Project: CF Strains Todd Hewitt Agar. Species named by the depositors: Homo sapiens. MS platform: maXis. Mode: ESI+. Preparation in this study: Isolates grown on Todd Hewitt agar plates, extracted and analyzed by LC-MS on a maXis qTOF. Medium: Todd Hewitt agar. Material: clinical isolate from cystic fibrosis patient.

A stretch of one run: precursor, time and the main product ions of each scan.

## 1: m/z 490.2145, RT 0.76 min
pk 86.0995 15
pk 138.0565 13
pk 169.0957 13
pk 171.0758 17
pk 172.0783 21
pk 189.0862 45
pk 203.1034 100
pk 204.1027 13
pk 217.0808 59
pk 312.1121 14

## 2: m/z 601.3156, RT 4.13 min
pk 212.1008 28
pk 217.1321 39
pk 229.1537 100
pk 230.1141 53
pk 263.1374 26
pk 314.1341 25
pk 331.1613 42
pk 337.2213 36
pk 365.2186 35
pk 366.2196 22

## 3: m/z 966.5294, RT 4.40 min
pk 263.1400 7
pk 360.1930 100
pk 361.1936 35
pk 362.2022 7
pk 459.2594 9
pk 508.2751 15
pk 509.2777 8
pk 607.3455 21
pk 608.3489 7
pk 927.4122 6

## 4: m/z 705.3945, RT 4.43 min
pk 116.0693 13
pk 229.1506 17
pk 264.1412 17
pk 326.2008 13
pk 360.1909 62
pk 361.1910 13
pk 410.2105 31
pk 507.2599 100
pk 508.2585 37
pk 509.2639 12

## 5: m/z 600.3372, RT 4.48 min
pk 114.0884 27
pk 116.0725 20
pk 126.0558 26
pk 211.1100 19
pk 229.1541 43
pk 263.1371 100
pk 360.1918 67
pk 361.1945 21
pk 362.1919 20
pk 415.8421 18

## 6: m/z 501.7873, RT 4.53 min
pk 136.0767 35
pk 185.1649 52
pk 217.1318 34
pk 229.1543 100
pk 245.1284 40
pk 263.1424 31
pk 264.1419 24
pk 302.1525 29
pk 360.1883 29
pk 383.2312 48

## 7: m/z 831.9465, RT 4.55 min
pk 200.1355 16
pk 360.1943 45
pk 361.1819 15
pk 715.3748 31
pk 715.8704 18
pk 828.9378 55
pk 829.4438 71
pk 829.9372 47
pk 830.4427 39
pk 831.9453 100

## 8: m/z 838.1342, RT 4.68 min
pk 101.0734 24
pk 245.1113 100
pk 324.2950 15
pk 360.1918 50
pk 583.3261 29
pk 587.3480 16
pk 628.0013 16
pk 638.3192 19
pk 653.3659 30
pk 827.4240 17

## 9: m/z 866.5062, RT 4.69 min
pk 228.1348 6
pk 237.2529 6
pk 244.1279 8
pk 342.1801 6
pk 360.1916 100
pk 361.1935 24
pk 362.2049 6
pk 459.2614 17
pk 473.2768 8
pk 855.4767 6

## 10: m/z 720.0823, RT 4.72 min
pk 230.1631 20
pk 259.1070 20
pk 359.0410 19
pk 360.1935 100
pk 361.1967 38
pk 475.2467 20
pk 486.7784 24
pk 502.2191 21
pk 554.7065 20
pk 586.3028 19

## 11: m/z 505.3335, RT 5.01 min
pk 81.0721 10
pk 98.1037 11
pk 171.1470 10
pk 183.1145 11
pk 229.1567 11
pk 283.0396 11
pk 293.9043 14
pk 298.1695 13
pk 355.1191 11
pk 505.3358 100

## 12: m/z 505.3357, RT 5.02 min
pk 116.0749 16
pk 120.0762 13
pk 131.0055 13
pk 269.0304 14
pk 271.1277 14
pk 274.1541 13
pk 329.1962 13
pk 341.2504 17
pk 375.0280 13
pk 505.3374 100

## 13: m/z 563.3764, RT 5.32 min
pk 104.0569 10
pk 188.9574 11
pk 237.1119 15
pk 238.1876 11
pk 261.1075 10
pk 267.0807 10
pk 304.1236 12
pk 355.9699 12
pk 528.3718 10
pk 563.3782 100

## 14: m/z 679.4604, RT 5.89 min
pk 185.1215 15
pk 217.1518 20
pk 226.1216 15
pk 301.9852 16
pk 427.0032 16
pk 453.1853 19
pk 490.8748 15
pk 509.4174 17
pk 622.0444 15
pk 679.4548 100

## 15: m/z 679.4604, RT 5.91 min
pk 142.1192 13
pk 152.0116 14
pk 162.0519 15
pk 181.0492 13
pk 234.1736 12
pk 447.0076 12
pk 491.0204 12
pk 547.9341 14
pk 638.9638 12
pk 679.4609 100

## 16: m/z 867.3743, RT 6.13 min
pk 149.0235 2
pk 263.8412 2
pk 437.1913 10
pk 453.1664 100
pk 454.1712 26
pk 455.1692 12
pk 455.5417 2
pk 456.1721 3

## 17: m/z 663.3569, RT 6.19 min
pk 135.0777 10
pk 194.8813 8
pk 207.1315 9
pk 437.1938 50
pk 438.1994 23
pk 455.1561 10
pk 475.1125 8
pk 503.6103 9
pk 627.2941 8
pk 663.3550 100

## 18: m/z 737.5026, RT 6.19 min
pk 143.1163 12
pk 326.3711 11
pk 358.1056 12
pk 437.1938 53
pk 438.1962 22
pk 439.2617 13
pk 588.7219 13
pk 597.0110 13
pk 661.2089 11
pk 737.5021 100

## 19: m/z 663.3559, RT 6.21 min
pk 150.9984 9
pk 195.0338 9
pk 246.1533 9
pk 365.1069 9
pk 371.1574 9
pk 437.1962 37
pk 439.0905 10
pk 442.8433 9
pk 493.3132 9
pk 663.3525 100

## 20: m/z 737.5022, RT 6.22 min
pk 122.0732 11
pk 169.1348 10
pk 294.9891 13
pk 393.1862 12
pk 412.0804 11
pk 437.1915 76
pk 438.1969 20
pk 532.2723 10
pk 536.0765 10
pk 737.4984 100

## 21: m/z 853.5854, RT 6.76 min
pk 68.9508 14
pk 176.1328 20
pk 177.0325 17
pk 209.0122 15
pk 408.0023 16
pk 502.3433 16
pk 695.5800 15
pk 717.1409 20
pk 840.1467 14
pk 853.5760 100

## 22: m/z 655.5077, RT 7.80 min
pk 132.9854 18
pk 133.0863 9
pk 162.0465 9
pk 169.1346 8
pk 235.9377 8
pk 339.2494 100
pk 340.2560 30
pk 340.3251 10
pk 413.2753 8
pk 561.0491 8

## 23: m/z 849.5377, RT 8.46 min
pk 107.9662 14
pk 157.0650 14
pk 190.9466 13
pk 308.8673 15
pk 362.8555 12
pk 379.0696 12
pk 379.3289 12
pk 519.2589 100
pk 520.2646 24
pk 846.4978 12

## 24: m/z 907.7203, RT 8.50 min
pk 175.1363 10
pk 248.1258 10
pk 306.0827 9
pk 353.2581 10
pk 394.9550 9
pk 465.3559 100
pk 466.3596 40
pk 489.0626 10
pk 766.9504 10
pk 827.8234 10

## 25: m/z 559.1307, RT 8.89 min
pk 117.0951 10
pk 176.0655 10
pk 301.0558 12
pk 313.3055 10
pk 375.1100 9
pk 383.2213 10
pk 476.9675 10
pk 543.3028 12
pk 556.8140 10
pk 559.1308 100

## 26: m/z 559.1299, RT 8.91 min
pk 122.0687 12
pk 176.0657 13
pk 218.9155 12
pk 231.1137 11
pk 282.0502 12
pk 301.0596 13
pk 356.8215 11
pk 374.0968 11
pk 556.2874 11
pk 559.1305 100

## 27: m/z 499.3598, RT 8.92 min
pk 162.9132 13
pk 241.0430 12
pk 321.6792 13
pk 328.2046 11
pk 354.1154 13
pk 431.1161 14
pk 461.2402 13
pk 474.7130 17
pk 489.5184 12
pk 499.3600 100

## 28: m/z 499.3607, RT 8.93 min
pk 233.0551 8
pk 237.1150 9
pk 314.1546 9
pk 329.3511 9
pk 352.9010 8
pk 359.2141 8
pk 433.6504 8
pk 441.2968 8
pk 496.8162 8
pk 499.3588 100

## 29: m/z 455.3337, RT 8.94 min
pk 174.9860 6
pk 181.1213 7
pk 184.8965 8
pk 213.1104 6
pk 259.1037 6
pk 263.7449 7
pk 363.1166 6
pk 411.2938 6
pk 453.5327 6
pk 455.3323 100

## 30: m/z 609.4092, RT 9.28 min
pk 87.0439 100
pk 119.0869 35
pk 123.0436 33
pk 157.1022 30
pk 163.1568 29
pk 200.1237 31
pk 253.2079 31
pk 259.1674 27
pk 432.3966 33
pk 472.3554 31

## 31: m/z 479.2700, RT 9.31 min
pk 103.0074 12
pk 109.0909 15
pk 116.0568 15
pk 124.1203 12
pk 163.1473 12
pk 205.1567 11
pk 225.1486 13
pk 271.1743 11
pk 475.8156 11
pk 479.2709 100

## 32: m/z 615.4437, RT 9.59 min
pk 87.0455 6
pk 176.0603 6
pk 226.7643 6
pk 309.1779 7
pk 311.3047 6
pk 313.3901 5
pk 352.8035 6
pk 400.7785 6
pk 419.2128 5
pk 615.4437 100

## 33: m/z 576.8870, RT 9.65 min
pk 132.1043 18
pk 151.0960 13
pk 200.1247 12
pk 379.2859 12
pk 459.2667 12
pk 533.2583 12
pk 537.3110 100
pk 538.3105 48
pk 573.4357 14
pk 574.4363 13

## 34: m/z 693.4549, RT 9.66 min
pk 121.8361 8
pk 211.0030 7
pk 211.0952 13
pk 437.2167 13
pk 505.3476 26
pk 506.3640 8
pk 507.2926 7
pk 577.5605 7
pk 691.4623 9
pk 693.4548 100

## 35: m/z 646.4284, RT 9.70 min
pk 87.0438 11
pk 234.1543 17
pk 262.1481 21
pk 280.1566 13
pk 475.2858 13
pk 535.3052 13
pk 586.4123 26
pk 587.4165 14
pk 644.4094 13
pk 646.4291 100

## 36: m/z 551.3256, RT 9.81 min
pk 157.0840 29
pk 158.0846 24
pk 298.3529 21
pk 301.1452 35
pk 302.1525 21
pk 357.3592 18
pk 413.2649 100
pk 414.2652 28
pk 428.3145 16
pk 551.3278 61

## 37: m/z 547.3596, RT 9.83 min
pk 157.0837 73
pk 157.1100 12
pk 158.0883 23
pk 172.1653 11
pk 188.0622 11
pk 189.0169 18
pk 301.1404 27
pk 413.2644 100
pk 414.2719 37
pk 545.3690 15

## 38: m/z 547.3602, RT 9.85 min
pk 157.0823 100
pk 238.9458 13
pk 298.3443 12
pk 301.1386 18
pk 305.1018 13
pk 307.2201 15
pk 413.2661 65
pk 414.2751 34
pk 415.2741 15
pk 479.3153 14

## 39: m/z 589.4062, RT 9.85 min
pk 68.9062 11
pk 133.0872 11
pk 199.1299 100
pk 273.2001 11
pk 284.8214 10
pk 412.3100 11
pk 413.2549 13
pk 414.2660 14
pk 497.2751 17
pk 587.5469 15

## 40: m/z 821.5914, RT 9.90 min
pk 175.1344 11
pk 186.1261 11
pk 244.1611 13
pk 271.2617 9
pk 315.2760 9
pk 371.1534 9
pk 414.2677 11
pk 420.0928 11
pk 819.6852 9
pk 821.5970 100

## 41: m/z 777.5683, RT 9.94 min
pk 115.0735 22
pk 117.0900 36
pk 215.1383 14
pk 233.1690 15
pk 245.1719 13
pk 314.2006 13
pk 457.3724 14
pk 729.6959 13
pk 736.4830 14
pk 777.5720 100

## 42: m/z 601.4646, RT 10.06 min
pk 118.0914 9
pk 206.0772 9
pk 246.0788 8
pk 373.1521 10
pk 397.9232 8
pk 432.2406 8
pk 458.5299 9
pk 476.3181 8
pk 598.4036 10
pk 601.4642 100

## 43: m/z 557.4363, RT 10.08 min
pk 82.9478 8
pk 134.0189 8
pk 250.1675 10
pk 284.8141 8
pk 357.1668 8
pk 387.7920 10
pk 401.3834 9
pk 554.8738 12
pk 555.3868 10
pk 557.4371 100

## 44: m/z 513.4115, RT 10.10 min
pk 86.0967 6
pk 135.1167 7
pk 170.1988 6
pk 257.2747 9
pk 262.1361 7
pk 316.9582 8
pk 343.1158 6
pk 390.3135 6
pk 511.4049 7
pk 513.4116 100

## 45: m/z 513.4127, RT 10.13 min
pk 88.0762 7
pk 132.1023 6
pk 256.2570 7
pk 283.1503 7
pk 283.2638 6
pk 284.2632 6
pk 408.7736 6
pk 511.3503 6
pk 511.4521 8
pk 513.4138 100

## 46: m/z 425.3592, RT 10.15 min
pk 121.0716 12
pk 123.1165 11
pk 130.1695 11
pk 151.1451 9
pk 241.0958 12
pk 253.1102 9
pk 257.1077 9
pk 324.3163 8
pk 344.1208 9
pk 425.3603 100

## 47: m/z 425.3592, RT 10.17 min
pk 112.0420 12
pk 155.0657 8
pk 162.0441 6
pk 167.0805 5
pk 172.8467 5
pk 242.8490 7
pk 275.1818 6
pk 296.2159 6
pk 423.2196 6
pk 425.3590 100

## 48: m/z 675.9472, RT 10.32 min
pk 87.0458 53
pk 117.0912 56
pk 157.1223 87
pk 165.9317 35
pk 313.1448 33
pk 331.2304 36
pk 417.2220 33
pk 421.3455 41
pk 486.6606 38
pk 675.9459 100

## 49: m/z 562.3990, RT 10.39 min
pk 282.2766 100
pk 307.1050 30
pk 309.3233 42
pk 310.3129 91
pk 327.3375 17
pk 363.1704 83
pk 419.2331 61
pk 420.2326 21
pk 475.2944 29
pk 559.3781 32

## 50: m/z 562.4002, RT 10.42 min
pk 282.2780 100
pk 299.3027 18
pk 309.3266 34
pk 310.3081 77
pk 327.3338 51
pk 363.1698 47
pk 559.3719 30
pk 559.5105 24
pk 560.3832 22
pk 560.5278 18

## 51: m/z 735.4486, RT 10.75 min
pk 87.0452 23
pk 118.0972 23
pk 132.1039 16
pk 226.9513 31
pk 293.2286 17
pk 336.3166 18
pk 370.9529 17
pk 623.9147 19
pk 733.5101 28
pk 735.4455 100

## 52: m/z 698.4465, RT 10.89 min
pk 203.1335 100
pk 226.9538 73
pk 229.1413 71
pk 235.1535 58
pk 313.1852 62
pk 317.2164 57
pk 352.2211 57
pk 359.8581 64
pk 371.1568 69
pk 400.7624 63

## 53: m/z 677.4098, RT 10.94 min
pk 113.0605 24
pk 312.9820 22
pk 313.1739 28
pk 553.3893 54
pk 605.3782 32
pk 632.4064 26
pk 633.4166 24
pk 640.4454 22
pk 674.3760 23
pk 677.4049 100

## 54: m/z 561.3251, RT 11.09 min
pk 176.0603 20
pk 244.9910 14
pk 267.0511 16
pk 290.3364 14
pk 320.8596 16
pk 515.3208 18
pk 519.7565 13
pk 559.3787 40
pk 559.5173 46
pk 561.3198 100

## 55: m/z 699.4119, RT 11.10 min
pk 86.0579 14
pk 121.0823 14
pk 187.0696 20
pk 221.1506 15
pk 312.0317 19
pk 313.1931 14
pk 334.2173 14
pk 563.3727 13
pk 646.3635 15
pk 699.4137 100

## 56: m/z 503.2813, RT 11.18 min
pk 95.0870 15
pk 162.0465 16
pk 176.0669 18
pk 184.8976 16
pk 399.2372 16
pk 411.2691 17
pk 457.2811 26
pk 501.2985 17
pk 501.3662 25
pk 503.2811 100

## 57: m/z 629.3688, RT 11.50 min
pk 135.0031 8
pk 176.0751 7
pk 223.9467 7
pk 226.9487 16
pk 259.0356 8
pk 265.1891 14
pk 279.0162 8
pk 406.2122 7
pk 584.5880 7
pk 629.3716 100

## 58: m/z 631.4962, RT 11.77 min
pk 158.9718 15
pk 186.1237 17
pk 474.3159 98
pk 475.3144 43
pk 530.3773 100
pk 530.4410 17
pk 531.3837 35
pk 586.4377 70
pk 587.4402 27
pk 629.1178 20

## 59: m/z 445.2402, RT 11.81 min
pk 90.9903 24
pk 95.0965 22
pk 108.9657 17
pk 162.0563 16
pk 170.9592 16
pk 176.0687 45
pk 211.1438 18
pk 225.1203 19
pk 399.2358 49
pk 445.2393 100

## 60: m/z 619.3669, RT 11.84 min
pk 87.0454 19
pk 160.0432 16
pk 162.0463 15
pk 190.9268 16
pk 246.0404 17
pk 312.0292 18
pk 315.8968 15
pk 409.8708 14
pk 617.4528 31
pk 619.3604 100

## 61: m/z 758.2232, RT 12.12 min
pk 226.9479 33
pk 239.0943 67
pk 281.0520 61
pk 299.0624 100
pk 300.0655 34
pk 355.0704 48
pk 359.0284 68
pk 415.0386 63
pk 416.0365 35
pk 429.0875 41

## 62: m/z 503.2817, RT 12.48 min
pk 162.0089 14
pk 162.0511 16
pk 176.0677 32
pk 184.8944 13
pk 189.1298 13
pk 241.0990 14
pk 315.2375 15
pk 457.2808 34
pk 500.5145 13
pk 503.2820 100

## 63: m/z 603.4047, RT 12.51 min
pk 158.0174 21
pk 176.0694 22
pk 176.9948 29
pk 227.9537 20
pk 250.9820 26
pk 350.1639 20
pk 441.9216 22
pk 520.9885 21
pk 601.4516 22
pk 603.4077 100

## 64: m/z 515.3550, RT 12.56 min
pk 90.9810 18
pk 137.0627 12
pk 162.9998 12
pk 176.0628 35
pk 184.9891 13
pk 261.2332 13
pk 281.1602 12
pk 354.7076 13
pk 470.3109 13
pk 515.3584 100

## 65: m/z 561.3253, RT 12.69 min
pk 90.9749 17
pk 132.9923 17
pk 158.9656 18
pk 357.1486 17
pk 399.2400 17
pk 457.2754 19
pk 515.3231 24
pk 559.3843 36
pk 559.5096 39
pk 561.3245 100

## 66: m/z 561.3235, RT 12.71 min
pk 158.9658 14
pk 162.0459 13
pk 190.0484 15
pk 242.2813 17
pk 282.2745 19
pk 283.0851 16
pk 457.2765 16
pk 559.3757 40
pk 559.5076 32
pk 561.3253 100

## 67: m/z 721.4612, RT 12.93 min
pk 400.7426 7
pk 495.2311 12
pk 496.2341 10
pk 552.3170 10
pk 607.3555 19
pk 608.3578 9
pk 663.4072 22
pk 664.4117 17
pk 681.5485 7
pk 685.3910 100

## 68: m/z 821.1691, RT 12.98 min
pk 87.0190 6
pk 156.0912 6
pk 161.0847 5
pk 452.1563 7
pk 497.2421 6
pk 685.1276 6
pk 685.2327 100
pk 686.2369 43
pk 687.1562 6
pk 687.2397 12

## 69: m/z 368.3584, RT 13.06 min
pk 176.0287 8
pk 188.1072 9
pk 210.0131 8
pk 234.9315 12
pk 248.1899 7
pk 324.2715 12
pk 325.2820 8
pk 349.2470 8
pk 350.2618 10
pk 368.3589 100

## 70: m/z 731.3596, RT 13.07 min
pk 467.4060 3
pk 551.2639 3
pk 685.3127 6
pk 686.3133 100
pk 686.4086 5
pk 687.0405 3
pk 687.3162 90
pk 688.3193 31
pk 689.3192 4
pk 729.3540 4

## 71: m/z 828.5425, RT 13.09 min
pk 60.9460 11
pk 124.0915 27
pk 165.1156 14
pk 166.0967 100
pk 167.0961 20
pk 226.9567 16
pk 392.8988 12
pk 607.3879 12
pk 608.4009 11
pk 702.3978 15

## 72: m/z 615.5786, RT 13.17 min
pk 90.9784 35
pk 158.9642 13
pk 216.9175 19
pk 226.9524 18
pk 339.8932 15
pk 374.1972 14
pk 490.4214 13
pk 612.9147 16
pk 613.3472 48
pk 615.5797 100

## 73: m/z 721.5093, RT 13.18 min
pk 158.9671 7
pk 184.8894 5
pk 200.9572 7
pk 226.9514 16
pk 361.1847 5
pk 664.4680 5
pk 685.4366 100
pk 686.4363 11
pk 687.4636 4
pk 718.5604 4

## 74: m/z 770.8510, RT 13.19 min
pk 103.1083 10
pk 110.0719 15
pk 158.9619 13
pk 223.1279 10
pk 226.9520 100
pk 294.9388 10
pk 309.9627 10
pk 362.9257 35
pk 430.9114 39
pk 741.8032 9

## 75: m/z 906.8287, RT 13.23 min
pk 158.9633 13
pk 226.9505 31
pk 242.2844 100
pk 243.2870 12
pk 247.1666 31
pk 362.9262 35
pk 430.9165 29
pk 498.8992 33
pk 566.8845 12
pk 634.8740 13
